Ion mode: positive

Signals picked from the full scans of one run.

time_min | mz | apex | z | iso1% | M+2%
17.58 | 657.601 | 3.2e1 | - | - | -
17.58 | 556.473 | 1.0e1 | - | - | -
17.59 | 690.692 | 4.8e1 | 1 | 43 | -
17.59 | 702.685 | 3.2e1 | - | - | -
17.59 | 128.146 | 2.9e1 | - | - | -
17.60 | 609.596 | 4.4e1 | - | - | -
17.60 | 584.616 | 1.7e1 | - | - | -
17.61 | 102.096 | 2.0e1 | - | - | -
17.61 | 747.674 | 1.3e1 | - | - | -
17.61 | 607.593 | 4.8e1 | - | - | -
17.61 | 401.949 | 2.8e1 | - | - | -
17.61 | 530.843 | 2.5e1 | - | - | -
17.61 | 598.627 | 2.3e1 | - | - | -
17.61 | 217.108 | 1.7e1 | - | - | -
17.61 | 501.889 | 1.0e1 | - | - | -
17.61 | 569.863 | 9.1e0 | - | - | -
17.62 | 675.642 | 3.2e1 | - | - | -
17.62 | 841.792 | 1.6e1 | - | - | -
17.63 | 770.842 | 5.6e1 | - | - | -
17.63 | 692.679 | 4.9e1 | - | - | -
17.63 | 582.586 | 4.3e1 | - | - | -
17.63 | 601.534 | 3.3e1 | - | - | -
17.63 | 487.389 | 1.8e1 | - | - | -
17.64 | 631.587 | 4.2e1 | - | - | -
17.64 | 603.569 | 4.1e1 | - | - | -
17.64 | 643.582 | 2.7e1 | - | - | -
17.65 | 634.884 | 4.7e1 | - | - | -
17.65 | 697.670 | 3.3e1 | - | - | -
17.65 | 758.718 | 2.5e1 | - | - | -
17.66 | 686.637 | 5.3e1 | - | - | -
17.66 | 469.932 | 3.9e1 | - | - | -
17.66 | 906.822 | 2.5e1 | - | - | -
17.66 | 532.491 | 2.4e1 | - | - | -
17.66 | 764.752 | 2.4e1 | - | - | -
17.66 | 339.344 | 1.7e1 | - | - | -
17.66 | 462.861 | 1.6e1 | - | - | -
17.66 | 498.501 | 1.4e1 | - | - | -
17.66 | 688.661 | 5.2e1 | - | - | -
17.66 | 702.865 | 5.1e1 | - | - | -
17.66 | 540.545 | 4.3e1 | - | - | -
17.66 | 614.558 | 4.3e1 | - | - | -
17.66 | 670.608 | 3.3e1 | - | - | -
17.66 | 520.489 | 2.6e1 | - | - | -
17.66 | 773.769 | 2.5e1 | - | - | -
17.66 | 717.700 | 2.5e1 | - | - | -
17.66 | 539.543 | 2.3e1 | - | - | -
17.66 | 525.535 | 1.6e1 | - | - | -
17.66 | 751.522 | 1.2e1 | - | - | -
17.66 | 557.509 | 1.1e1 | - | - | -
17.66 | 806.803 | 9.1e0 | - | - | -
17.67 | 566.897 | 5.4e1 | - | - | -
17.67 | 630.593 | 5.4e1 | - | - | -
17.67 | 639.613 | 4.7e1 | - | - | -
17.67 | 668.651 | 3.8e1 | - | - | -
17.67 | 560.529 | 3.3e1 | - | - | -
17.67 | 802.783 | 3.3e1 | - | - | -
17.67 | 587.526 | 2.8e1 | - | - | -
17.67 | 741.869 | 2.4e1 | - | - | -
17.67 | 711.685 | 2.0e1 | - | - | -
17.67 | 902.711 | 1.7e1 | - | - | -
17.67 | 505.466 | 1.4e1 | - | - | -
17.67 | 592.827 | 9.1e0 | - | - | -
17.68 | 678.669 | 5.5e1 | - | - | -
17.68 | 595.593 | 4.7e1 | - | - | -
17.68 | 720.697 | 4.2e1 | - | - | -
17.68 | 129.992 | 2.9e1 | - | - | -
17.68 | 573.518 | 2.8e1 | - | - | -
17.68 | 544.484 | 1.9e1 | - | - | -
17.68 | 1074.755 | 1.3e1 | - | - | -
17.68 | 497.489 | 1.1e1 | - | - | -
17.68 | 569.849 | 1.0e1 | - | - | -
17.69 | 604.573 | 5.4e1 | - | - | -
17.69 | 637.636 | 5.2e1 | - | - | -
17.69 | 692.691 | 5.0e1 | - | - | -
17.69 | 593.569 | 4.9e1 | - | - | -
17.69 | 629.566 | 4.3e1 | - | - | -
17.69 | 644.601 | 4.2e1 | - | - | -
17.69 | 548.514 | 4.1e1 | - | - | -
17.69 | 559.506 | 3.1e1 | - | - | -
17.69 | 625.649 | 2.6e1 | - | - | -
17.69 | 507.465 | 2.2e1 | - | - | -
17.69 | 673.886 | 2.1e1 | - | - | -
17.69 | 529.441 | 1.2e1 | - | - | -
17.70 | 623.624 | 5.2e1 | - | - | -
17.70 | 704.668 | 4.5e1 | - | - | -
17.70 | 700.665 | 4.2e1 | - | - | -
17.70 | 609.463 | 3.4e1 | - | - | -
17.70 | 685.627 | 2.9e1 | - | - | -
17.70 | 751.754 | 1.8e1 | - | - | -
17.70 | 909.790 | 1.4e1 | - | - | -
17.71 | 628.578 | 3.7e1 | - | - | -
17.71 | 675.663 | 3.6e1 | - | - | -
17.71 | 512.510 | 2.4e1 | - | - | -
17.72 | 624.636 | 5.8e1 | - | - | -
17.72 | 577.539 | 4.4e1 | - | - | -
17.72 | 675.641 | 4.1e1 | - | - | -
17.72 | 614.550 | 3.6e1 | - | - | -
17.72 | 572.496 | 3.3e1 | - | - | -
17.72 | 556.579 | 2.4e1 | - | - | -
17.72 | 304.983 | 1.8e1 | - | - | -
